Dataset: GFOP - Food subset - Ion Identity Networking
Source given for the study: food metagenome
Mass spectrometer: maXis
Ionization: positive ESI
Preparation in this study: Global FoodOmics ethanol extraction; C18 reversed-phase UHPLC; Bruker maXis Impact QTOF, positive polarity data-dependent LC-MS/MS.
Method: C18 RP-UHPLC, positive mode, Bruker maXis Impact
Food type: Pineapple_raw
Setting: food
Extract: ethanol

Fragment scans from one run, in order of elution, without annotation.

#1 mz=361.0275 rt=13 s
(127.0383) 277
(143.0185) 597
(155.0191) 386
(161.0308) 334
(173.0277) 338
(183.0510) 484
(192.0546) 341
(203.0397) 1000
(245.0497) 277
(263.0606) 820

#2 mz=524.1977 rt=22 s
(123.0452) 96
(136.0757) 541
(137.0785) 77
(145.0497) 125
(165.0539) 937
(166.0582) 178
(182.0814) 1000
(183.0828) 111
(245.0470) 83
(365.1179) 62

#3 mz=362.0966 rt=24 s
(85.0280) 134
(97.0281) 109
(127.0386) 505
(128.0422) 72
(145.0486) 286
(185.0419) 215
(203.0528) 1000
(219.0175) 104
(261.0308) 86
(279.0381) 104

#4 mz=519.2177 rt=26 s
(160.0753) 1000
(161.0792) 141
(177.1022) 111

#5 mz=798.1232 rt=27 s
(160.0754) 1000
(161.0790) 102
(177.1022) 193
(622.0288) 189
(623.0327) 26

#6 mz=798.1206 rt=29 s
(160.0748) 1000
(161.0800) 142
(177.1012) 247
(178.1064) 37
(365.1003) 27
(413.1408) 22
(622.0280) 211
(623.0304) 46

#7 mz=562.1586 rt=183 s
(133.0644) 82
(134.0675) 43
(161.0592) 1000
(162.0620) 99
(163.0402) 87
(193.0863) 764
(194.0897) 112

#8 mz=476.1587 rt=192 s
(105.0697) 81
(133.0639) 264
(134.0692) 44
(146.0241) 54
(161.0587) 1000
(162.0633) 137
(188.0333) 27
(193.0857) 265
(194.0900) 46
(248.0558) 51

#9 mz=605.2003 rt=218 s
(133.0623) 77
(161.0587) 1000
(162.0623) 153
(193.0863) 928
(194.0891) 176
(251.0723) 97
(329.0789) 159
(377.1017) 264
(395.1121) 112
(569.1722) 85

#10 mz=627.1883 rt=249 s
(421.1488) 77
(433.0887) 80
(465.1396) 229
(466.1320) 94
(467.1473) 51
(542.0111) 116
(624.0335) 1000
(625.0375) 173
(627.1911) 360

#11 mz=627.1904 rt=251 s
(421.1470) 57
(433.0922) 112
(465.1379) 267
(466.1351) 61
(542.0073) 88
(567.1680) 77
(623.0353) 70
(624.0316) 1000
(625.0327) 143
(627.1884) 605

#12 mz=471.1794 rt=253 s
(105.0691) 100
(133.0306) 54
(133.0649) 366
(150.0565) 268
(161.0594) 1000
(162.0617) 140
(193.0863) 204
(194.0903) 55
(279.1068) 97

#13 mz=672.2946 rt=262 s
(145.0291) 130
(177.0535) 398
(178.0604) 54
(248.1261) 94
(337.1085) 140
(408.1444) 350
(409.1455) 58
(479.2191) 119
(496.2448) 183
(672.2913) 1000

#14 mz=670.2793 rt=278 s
(177.0544) 275
(248.1248) 42
(406.1299) 95
(423.1532) 36
(494.2285) 84
(540.0072) 61
(622.0298) 1000
(623.0300) 239
(624.0437) 33
(670.2760) 336

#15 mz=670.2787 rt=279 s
(177.0526) 41
(248.1256) 23
(406.1274) 29
(477.2019) 29
(540.0007) 44
(558.0173) 35
(622.0288) 1000
(623.0310) 213
(624.0350) 42
(670.2776) 137

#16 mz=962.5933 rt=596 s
(365.1057) 23
(681.3437) 53
(682.3440) 23
(683.3495) 52
(684.3662) 26
(799.5359) 31
(959.5720) 40
(960.5793) 29
(962.5901) 1000

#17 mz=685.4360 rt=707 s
(685.4362) 1000

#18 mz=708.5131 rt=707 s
(495.2665) 642
(496.2682) 195
(551.3292) 943
(552.3304) 336
(607.3922) 1000
(608.3938) 503
(609.3975) 94
(663.4534) 921
(664.4581) 449
(665.4597) 93

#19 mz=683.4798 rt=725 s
(615.4929) 1000
(616.4981) 405
(617.5085) 90

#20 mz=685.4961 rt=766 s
(90.9768) 43
(617.5120) 1000
(618.5108) 489
(619.5192) 89

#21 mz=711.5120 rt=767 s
(90.9787) 54
(643.5270) 1000
(644.5336) 338
(645.5336) 102
(709.4932) 58
